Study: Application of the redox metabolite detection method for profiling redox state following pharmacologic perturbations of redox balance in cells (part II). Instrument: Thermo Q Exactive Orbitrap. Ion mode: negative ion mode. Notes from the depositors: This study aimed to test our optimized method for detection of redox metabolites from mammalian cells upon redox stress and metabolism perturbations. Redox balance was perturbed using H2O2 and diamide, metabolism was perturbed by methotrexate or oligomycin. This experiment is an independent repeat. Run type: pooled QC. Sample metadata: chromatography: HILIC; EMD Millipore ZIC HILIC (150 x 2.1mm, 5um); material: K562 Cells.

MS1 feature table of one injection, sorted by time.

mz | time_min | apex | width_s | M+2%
402.012 | 12.37 | 3.3e5 | 17 | -
462.068 | 12.37 | 6.1e4 | 9 | -
191.029 | 12.38 | 2.3e5 | 20 | -
191.011 | 12.38 | 2.1e5 | 20 | -
163.025 | 12.38 | 9.0e4 | 20 | -
118.952 | 12.38 | 8.9e4 | 22 | -
201.113 | 12.38 | 7.1e4 | 11 | -
94.981 | 12.42 | 9.3e5 | 9 | -
174.041 | 12.42 | 6.0e4 | 11 | -
402.047 | 12.42 | 5.6e4 | 9 | -
214.986 | 12.42 | 5.6e4 | 20 | -
123.999 | 12.46 | 6.9e5 | 28 | -
369.000 | 12.46 | 3.2e5 | 24 | 8
503.961 | 12.46 | 8.2e4 | 8 | -
185.119 | 12.46 | 7.3e4 | 96 | -
156.949 | 12.46 | 6.3e4 | 20 | -
251.042 | 12.48 | 6.0e4 | 8 | -
131.083 | 12.49 | 2.5e5 | 17 | -
304.079 | 12.49 | 2.1e5 | 10 | -
176.936 | 12.49 | 1.2e5 | 20 | -
191.030 | 12.53 | 1.8e5 | 7 | -
223.029 | 12.53 | 9.7e4 | 6 | -
166.054 | 12.57 | 3.6e5 | 195 | -
286.920 | 12.57 | 3.1e5 | 103 | -
216.929 | 12.57 | 1.8e5 | 24 | -
194.947 | 12.57 | 1.7e5 | 20 | -
177.092 | 12.57 | 1.5e5 | 109 | -
213.002 | 12.57 | 1.2e5 | 22 | -
127.077 | 12.57 | 6.3e4 | 17 | -
225.150 | 12.57 | 5.7e4 | 7 | -
244.998 | 12.60 | 1.8e5 | 11 | -
239.060 | 12.60 | 1.0e5 | 7 | -
528.960 | 12.60 | 6.3e4 | 7 | -
129.019 | 12.64 | 6.6e5 | 46 | -
197.910 | 12.64 | 3.9e5 | 7 | -
422.088 | 12.64 | 3.6e5 | 12 | 1
360.971 | 12.64 | 3.4e5 | 29 | -
339.928 | 12.64 | 1.4e5 | 11 | -
418.950 | 12.64 | 9.7e4 | 7 | -
229.959 | 12.64 | 9.5e4 | 7 | -
235.943 | 12.64 | 8.2e4 | 7 | -
425.085 | 12.64 | 6.5e4 | 7 | -
227.202 | 12.67 | 3.2e5 | 195 | -
308.058 | 12.67 | 1.4e5 | 7 | -
235.171 | 12.67 | 1.3e5 | 112 | -
310.979 | 12.67 | 1.3e5 | 16 | -
492.873 | 12.67 | 1.1e5 | 7 | -
536.924 | 12.67 | 1.0e5 | 7 | -
444.070 | 12.67 | 8.8e4 | 7 | -
219.969 | 12.71 | 9.7e5 | 26 | -
317.946 | 12.71 | 7.6e5 | 17 | -
135.986 | 12.71 | 5.6e5 | 20 | -
197.914 | 12.71 | 5.3e5 | 13 | -
198.017 | 12.71 | 5.2e5 | 20 | -
200.994 | 12.71 | 3.7e5 | 20 | -
168.984 | 12.71 | 3.5e5 | 17 | -
253.944 | 12.71 | 1.8e5 | 9 | -
440.945 | 12.71 | 1.6e5 | 17 | -
288.918 | 12.71 | 1.5e5 | 7 | -
482.979 | 12.71 | 1.4e5 | 7 | -
261.150 | 12.71 | 1.2e5 | 7 | -
213.982 | 12.75 | 1.0e6 | 24 | -
136.994 | 12.75 | 7.3e5 | 20 | -
98.490 | 12.75 | 6.3e5 | 17 | -
80.965 | 12.75 | 3.5e5 | 52 | -
138.986 | 12.75 | 3.0e5 | 20 | -
135.971 | 12.75 | 1.9e5 | 11 | -
239.060 | 12.75 | 1.9e5 | 7 | -
235.122 | 12.75 | 1.6e5 | 7 | -
532.905 | 12.75 | 1.4e5 | 11 | -
462.898 | 12.75 | 1.4e5 | 7 | -
198.002 | 12.78 | 9.5e5 | 22 | -
169.992 | 12.78 | 5.8e5 | 30 | -
199.171 | 12.78 | 3.9e5 | 564 | -
233.155 | 12.78 | 2.3e5 | 11 | -
538.922 | 12.78 | 2.0e5 | 12 | -
458.949 | 12.78 | 1.4e5 | 7 | -
415.923 | 12.78 | 1.3e5 | 7 | -
257.966 | 12.82 | 3.3e5 | 10 | -
297.912 | 12.82 | 1.9e5 | 14 | -
639.942 | 12.82 | 1.8e5 | 14 | -
253.218 | 12.82 | 1.2e5 | 7 | -
317.937 | 12.82 | 1.1e5 | 7 | -
318.949 | 12.82 | 9.8e4 | 7 | -
275.964 | 12.82 | 9.6e4 | 7 | -
411.997 | 12.82 | 9.3e4 | 22 | -
198.060 | 12.85 | 4.1e5 | 9 | -
167.989 | 12.85 | 3.4e5 | 22 | -
297.048 | 12.85 | 1.4e5 | 154 | -
339.201 | 12.85 | 1.2e5 | 7 | -
434.927 | 12.85 | 9.7e4 | 11 | -
229.959 | 12.85 | 9.4e4 | 7 | -
298.916 | 12.85 | 8.9e4 | 7 | -
437.906 | 12.85 | 8.7e4 | 17 | -
308.058 | 12.85 | 7.4e4 | 7 | -
259.961 | 12.89 | 2.2e5 | 12 | -
129.092 | 12.89 | 1.9e5 | 356 | -
185.112 | 12.89 | 1.7e5 | 356 | -
96.960 | 12.89 | 1.2e5 | 26 | -
223.028 | 12.89 | 1.2e5 | 7 | -
293.937 | 12.89 | 9.0e4 | 7 | -
226.018 | 12.89 | 8.6e4 | 18 | -
456.910 | 12.89 | 8.5e4 | 7 | -
234.926 | 12.89 | 7.8e4 | 7 | -
251.962 | 12.89 | 7.7e4 | 11 | -
220.147 | 12.89 | 7.2e4 | 7 | -
314.905 | 12.89 | 7.2e4 | 7 | -
289.921 | 12.89 | 6.5e4 | 9 | -
480.931 | 12.89 | 6.4e4 | 7 | -
234.158 | 12.89 | 6.4e4 | 7 | -
361.910 | 12.89 | 6.3e4 | 7 | -
337.042 | 12.93 | 2.0e5 | 14 | -
220.972 | 12.93 | 6.7e4 | 7 | -
333.911 | 12.93 | 6.4e4 | 7 | -
492.872 | 12.93 | 5.6e4 | 7 | -
84.009 | 12.96 | 2.1e5 | 65 | -
235.171 | 12.96 | 1.4e5 | 46 | -
125.024 | 12.96 | 1.3e5 | 26 | -
271.974 | 12.96 | 1.3e5 | 5 | -
105.019 | 12.96 | 9.4e4 | 179 | -
118.005 | 12.96 | 7.4e4 | 144 | -
367.053 | 12.96 | 7.3e4 | 12 | -
503.981 | 12.96 | 5.8e4 | 8 | -
335.017 | 12.96 | 5.6e4 | 7 | -
94.981 | 13.00 | 9.5e5 | 37 | -
209.031 | 13.00 | 2.1e5 | 65 | -
101.061 | 13.00 | 1.8e5 | 33 | -
85.030 | 13.00 | 1.4e5 | 113 | -
288.918 | 13.00 | 1.3e5 | 33 | -
143.072 | 13.00 | 9.8e4 | 76 | -
543.952 | 13.04 | 6.3e5 | 23 | -
216.015 | 13.04 | 4.8e5 | 20 | -
601.011 | 13.04 | 3.6e5 | 14 | -
271.473 | 13.04 | 2.3e5 | 21 | -
402.996 | 13.04 | 2.1e5 | 12 | -
75.009 | 13.04 | 1.5e5 | 251 | -
622.994 | 13.04 | 1.1e5 | 12 | -
559.932 | 13.04 | 1.1e5 | 20 | -
81.046 | 13.04 | 9.4e4 | 177 | -
545.951 | 13.04 | 8.8e4 | 25 | -
641.934 | 13.04 | 8.2e4 | 24 | -
289.010 | 13.04 | 7.6e4 | 8 | -
152.927 | 13.04 | 7.3e4 | 61 | -
561.492 | 13.04 | 7.0e4 | 5 | -
663.914 | 13.04 | 6.3e4 | 11 | -
323.029 | 13.04 | 6.2e4 | 10 | -
91.022 | 13.07 | 8.0e5 | 100 | -
116.983 | 13.07 | 4.9e5 | 22 | -
90.971 | 13.07 | 3.2e5 | 244 | -
442.018 | 13.07 | 1.7e5 | 23 | -
698.991 | 13.07 | 1.2e5 | 13 | -
115.040 | 13.07 | 1.2e5 | 315 | -
98.025 | 13.07 | 6.8e4 | 343 | -
130.051 | 13.07 | 6.5e4 | 78 | -
294.994 | 13.07 | 5.6e4 | 15 | -
544.955 | 13.09 | 1.6e5 | 22 | -
386.034 | 13.09 | 1.5e5 | 13 | -
112.988 | 13.11 | 1.1e5 | 35 | -
93.035 | 13.11 | 1.0e5 | 350 | -
565.935 | 13.13 | 7.3e4 | 25 | 24
361.042 | 13.14 | 4.2e5 | 12 | -
226.030 | 13.14 | 2.4e5 | 13 | -
197.997 | 13.14 | 1.7e5 | 13 | -
133.014 | 13.14 | 1.3e5 | 31 | -
131.035 | 13.14 | 6.1e4 | 238 | -
94.981 | 13.18 | 9.2e5 | 44 | -
453.067 | 13.18 | 5.0e5 | 13 | 3
158.944 | 13.18 | 1.1e5 | 39 | -
194.947 | 13.18 | 1.0e5 | 44 | -
240.054 | 13.18 | 1.0e5 | 12 | -
185.082 | 13.18 | 7.6e4 | 107 | -
134.047 | 13.18 | 7.1e4 | 120 | -
249.150 | 13.18 | 5.7e4 | 53 | -
174.947 | 13.18 | 5.6e4 | 37 | -
475.049 | 13.20 | 5.6e4 | 14 | -
166.055 | 13.22 | 3.5e5 | 44 | -
118.952 | 13.22 | 1.2e5 | 61 | -
177.092 | 13.22 | 1.1e5 | 352 | -
349.042 | 13.22 | 9.9e4 | 16 | -
220.900 | 13.22 | 7.4e4 | 20 | -
176.942 | 13.22 | 6.7e4 | 31 | -
356.027 | 13.22 | 6.6e4 | 16 | -
95.980 | 13.22 | 6.0e4 | 205 | -
323.147 | 13.22 | 5.9e4 | 18 | -
143.108 | 13.25 | 6.2e5 | 256 | -
156.943 | 13.25 | 1.3e5 | 59 | -
156.949 | 13.25 | 1.2e5 | 63 | -
188.940 | 13.25 | 8.5e4 | 57 | -
192.920 | 13.25 | 7.7e4 | 28 | -
234.926 | 13.25 | 6.6e4 | 30 | -
149.028 | 13.25 | 6.3e4 | 11 | -
161.046 | 13.29 | 9.6e4 | 175 | -
136.950 | 13.29 | 6.0e4 | 28 | -
295.886 | 13.31 | 1.2e5 | 37 | -
189.004 | 13.33 | 4.6e5 | 13 | 6
224.916 | 13.33 | 9.1e4 | 30 | -
222.915 | 13.33 | 5.9e4 | 21 | -
94.993 | 13.40 | 4.6e5 | 78 | -
166.023 | 13.40 | 2.3e5 | 72 | -
153.067 | 13.40 | 1.8e5 | 28 | -
122.968 | 13.40 | 1.2e5 | 61 | -
297.883 | 13.40 | 8.9e4 | 27 | -
198.004 | 13.44 | 1.7e5 | 61 | -
122.033 | 13.47 | 8.7e4 | 109 | -
313.186 | 13.51 | 1.9e5 | 15 | -
133.014 | 13.51 | 1.8e5 | 70 | -
263.081 | 13.53 | 9.7e4 | 22 | -
347.026 | 13.55 | 2.8e5 | 24 | -
265.057 | 13.55 | 2.7e5 | 15 | -
187.966 | 13.55 | 1.1e5 | 15 | -
287.039 | 13.55 | 9.0e4 | 16 | -
219.067 | 13.55 | 8.6e4 | 17 | -
385.017 | 13.55 | 7.4e4 | 16 | -
203.089 | 13.55 | 6.6e4 | 24 | -
142.999 | 13.55 | 5.8e4 | 87 | -
223.088 | 13.56 | 2.2e5 | 22 | -
185.091 | 13.58 | 9.0e4 | 24 | -
264.952 | 13.58 | 7.8e4 | 126 | -
351.184 | 13.58 | 6.7e4 | 15 | -
229.959 | 13.60 | 3.0e5 | 26 | -
342.045 | 13.62 | 7.5e5 | 13 | 3
440.022 | 13.62 | 1.9e5 | 13 | -
364.027 | 13.62 | 1.5e5 | 13 | -
462.005 | 13.62 | 1.1e5 | 13 | -
153.113 | 13.62 | 6.6e4 | 22 | -
240.052 | 13.65 | 5.1e5 | 11 | -
216.052 | 13.65 | 1.8e5 | 13 | -
159.528 | 13.65 | 1.6e5 | 13 | -
110.025 | 13.65 | 1.1e5 | 13 | -
146.046 | 13.65 | 1.0e5 | 57 | -
441.998 | 13.65 | 7.3e4 | 11 | -
663.117 | 13.65 | 6.8e4 | 9 | -
358.010 | 13.65 | 6.6e4 | 13 | -
463.980 | 13.65 | 6.5e4 | 12 | -
362.032 | 13.69 | 7.4e4 | 13 | -
128.035 | 13.73 | 4.2e5 | 26 | -
121.030 | 13.76 | 9.7e5 | 37 | -
129.020 | 13.80 | 4.0e5 | 9 | -
172.971 | 13.84 | 1.2e5 | 63 | -
154.960 | 13.84 | 6.4e4 | 68 | -
250.948 | 13.86 | 9.2e4 | 58 | -
413.023 | 13.91 | 6.3e4 | 9 | -
391.041 | 13.91 | 6.1e4 | 11 | -
235.079 | 13.95 | 1.6e5 | 13 | -
315.046 | 13.95 | 1.1e5 | 9 | -
71.014 | 13.95 | 1.0e5 | 116 | -
301.051 | 13.95 | 7.2e4 | 10 | -
231.948 | 13.95 | 7.0e4 | 17 | -
293.064 | 13.98 | 4.5e5 | 17 | -
489.158 | 13.98 | 1.0e5 | 14 | -
196.090 | 13.98 | 7.7e4 | 39 | -
183.103 | 13.98 | 5.7e4 | 157 | -
94.993 | 14.02 | 5.5e5 | 41 | -
467.176 | 14.02 | 1.4e5 | 34 | -
174.017 | 14.02 | 8.7e4 | 81 | -
543.170 | 14.02 | 6.2e4 | 33 | -
163.025 | 14.02 | 5.8e4 | 35 | -
94.981 | 14.05 | 9.7e5 | 52 | -
129.019 | 14.05 | 5.7e5 | 24 | -
89.025 | 14.05 | 2.7e5 | 332 | -
173.096 | 14.05 | 2.4e5 | 13 | -
145.014 | 14.05 | 2.1e5 | 43 | -
135.030 | 14.05 | 1.6e5 | 105 | -
112.988 | 14.05 | 1.3e5 | 74 | -
239.140 | 14.05 | 1.0e5 | 59 | -
105.936 | 14.05 | 5.7e4 | 319 | -
195.087 | 14.09 | 9.7e5 | 43 | -
445.194 | 14.09 | 4.0e5 | 27 | -
293.176 | 14.09 | 3.1e5 | 51 | -
101.061 | 14.09 | 1.8e5 | 131 | -
135.971 | 14.09 | 1.4e5 | 153 | -
173.094 | 14.09 | 1.3e5 | 17 | -
127.999 | 14.09 | 1.0e5 | 33 | -
967.535 | 14.09 | 9.8e4 | 17 | -
407.146 | 14.09 | 6.7e4 | 37 | -
238.128 | 14.09 | 6.4e4 | 37 | -
261.150 | 14.09 | 5.6e4 | 37 | -
128.035 | 14.13 | 4.7e5 | 37 | -
173.112 | 14.13 | 3.7e5 | 19 | -
154.062 | 14.13 | 2.7e5 | 33 | -
169.099 | 14.13 | 2.7e5 | 30 | -
543.312 | 14.13 | 2.1e5 | 22 | -
101.025 | 14.13 | 2.1e5 | 59 | -
719.402 | 14.13 | 1.9e5 | 17 | -
559.277 | 14.13 | 1.8e5 | 17 | -
641.291 | 14.13 | 1.4e5 | 27 | -
213.085 | 14.13 | 1.3e5 | 37 | -
385.163 | 14.13 | 1.3e5 | 29 | -
469.152 | 14.13 | 1.3e5 | 28 | -
891.539 | 14.13 | 1.2e5 | 15 | -
195.051 | 14.13 | 9.0e4 | 37 | -
131.088 | 14.13 | 7.1e4 | 13 | -
755.375 | 14.13 | 7.0e4 | 19 | -
566.297 | 14.13 | 6.4e4 | 22 | -
584.325 | 14.13 | 6.3e4 | 15 | -
173.130 | 14.13 | 6.2e4 | 13 | -
190.036 | 14.13 | 6.0e4 | 26 | -
185.118 | 14.13 | 5.6e4 | 205 | -
174.102 | 14.16 | 7.3e5 | 24 | -
619.308 | 14.16 | 5.8e5 | 23 | 8
251.094 | 14.16 | 4.5e5 | 35 | -
433.175 | 14.16 | 3.5e5 | 26 | -
183.113 | 14.16 | 2.8e5 | 24 | -
717.426 | 14.16 | 2.5e5 | 19 | -
869.558 | 14.16 | 1.3e5 | 15 | -
369.187 | 14.16 | 1.1e5 | 29 | -
294.135 | 14.16 | 8.7e4 | 30 | -
114.056 | 14.16 | 8.4e4 | 102 | -
543.294 | 14.16 | 8.1e4 | 13 | -
132.080 | 14.16 | 7.6e4 | 15 | -
989.515 | 14.16 | 7.3e4 | 13 | -
531.336 | 14.16 | 6.1e4 | 16 | -
733.391 | 14.16 | 6.0e4 | 15 | -
565.294 | 14.18 | 2.4e5 | 26 | -
557.307 | 14.18 | 6.9e4 | 16 | 43
563.298 | 14.20 | 1.4e5 | 21 | -
76.970 | 14.20 | 1.2e5 | 137 | -
629.271 | 14.20 | 1.0e5 | 27 | -
188.020 | 14.20 | 9.4e4 | 33 | -
545.285 | 14.20 | 9.2e4 | 22 | -
739.406 | 14.20 | 6.8e4 | 22 | -
294.180 | 14.20 | 6.6e4 | 43 | -
173.117 | 14.20 | 6.0e4 | 19 | -
383.194 | 14.20 | 5.7e4 | 14 | -
271.082 | 14.22 | 3.8e5 | 36 | -
237.125 | 14.23 | 4.3e5 | 56 | -
173.097 | 14.23 | 2.9e5 | 15 | -
235.122 | 14.23 | 2.6e5 | 51 | -
123.902 | 14.23 | 7.1e4 | 76 | -
118.041 | 14.23 | 6.8e4 | 345 | -
173.045 | 14.23 | 6.3e4 | 13 | -
137.036 | 14.23 | 6.1e4 | 59 | -
161.009 | 14.23 | 5.9e4 | 120 | -
815.403 | 14.27 | 9.3e4 | 24 | -
384.193 | 14.27 | 9.0e4 | 31 | -
177.029 | 14.27 | 6.2e4 | 113 | -
94.993 | 14.31 | 5.3e5 | 13 | -
391.181 | 14.33 | 1.6e5 | 35 | -
178.060 | 14.34 | 2.5e5 | 41 | -
229.062 | 14.34 | 2.2e5 | 38 | -
170.997 | 14.34 | 1.2e5 | 96 | -
291.087 | 14.34 | 1.0e5 | 21 | -
205.160 | 14.34 | 8.4e4 | 341 | -
233.084 | 14.36 | 5.9e4 | 34 | -
301.051 | 14.45 | 7.0e4 | 24 | -
194.947 | 14.45 | 6.0e4 | 41 | -
315.046 | 14.47 | 9.9e4 | 24 | -
329.072 | 14.47 | 7.9e4 | 24 | -
235.079 | 14.49 | 1.6e5 | 26 | -
273.076 | 14.49 | 6.1e4 | 26 | -
172.958 | 14.49 | 5.6e4 | 37 | -
94.993 | 14.52 | 6.0e5 | 13 | -
187.120 | 14.67 | 1.1e5 | 22 | -
216.929 | 14.67 | 9.7e4 | 129 | -
121.030 | 14.71 | 7.9e5 | 11 | -
213.982 | 14.71 | 2.9e5 | 24 | -
80.965 | 14.74 | 1.7e5 | 59 | -
116.929 | 14.74 | 1.4e5 | 28 | -
78.959 | 14.82 | 1.5e5 | 31 | -
94.993 | 14.85 | 7.2e5 | 26 | -
91.022 | 14.85 | 6.2e5 | 18 | -
176.936 | 14.85 | 6.4e4 | 81 | -
118.952 | 14.93 | 9.0e4 | 197 | -
166.055 | 14.96 | 3.4e5 | 310 | -
112.937 | 14.96 | 1.4e5 | 9 | -
152.927 | 15.00 | 8.3e4 | 173 | -
194.906 | 15.00 | 8.1e4 | 105 | -
94.981 | 15.04 | 7.6e5 | 44 | -
158.944 | 15.04 | 9.7e4 | 171 | -
128.035 | 15.07 | 3.6e5 | 68 | -
94.993 | 15.11 | 8.1e5 | 13 | -
100.986 | 15.18 | 2.3e5 | 194 | -
121.030 | 15.22 | 6.5e5 | 37 | -
90.971 | 15.22 | 2.7e5 | 42 | -
192.920 | 15.22 | 7.9e4 | 169 | -
78.959 | 15.36 | 1.3e5 | 11 | -
94.981 | 15.40 | 6.9e5 | 26 | -
120.972 | 15.40 | 2.7e5 | 111 | -
254.982 | 15.44 | 5.6e4 | 11 | -
78.959 | 15.47 | 1.4e5 | 26 | -
96.970 | 15.51 | 6.3e5 | 13 | -
91.022 | 15.62 | 6.4e5 | 46 | -
154.960 | 15.62 | 1.5e5 | 90 | -
94.993 | 15.66 | 8.9e5 | 31 | -
213.982 | 15.66 | 1.4e5 | 28 | -
312.903 | 15.66 | 6.1e4 | 182 | -
234.926 | 15.69 | 8.4e4 | 217 | -
245.954 | 15.73 | 1.1e5 | 23 | -
444.948 | 15.82 | 2.1e5 | 25 | -
78.959 | 15.91 | 1.1e5 | 13 | -
121.030 | 16.06 | 5.5e5 | 7 | -
141.002 | 16.06 | 5.6e4 | 18 | -
91.022 | 16.09 | 6.3e5 | 57 | -
121.030 | 16.24 | 4.8e5 | 9 | -
120.972 | 16.24 | 3.1e5 | 24 | -
94.993 | 16.31 | 9.7e5 | 28 | -
121.030 | 16.35 | 5.1e5 | 28 | -
73.030 | 16.57 | 2.8e5 | 28 | -
254.919 | 16.64 | 1.5e5 | 228 | -
120.972 | 16.75 | 3.3e5 | 42 | -
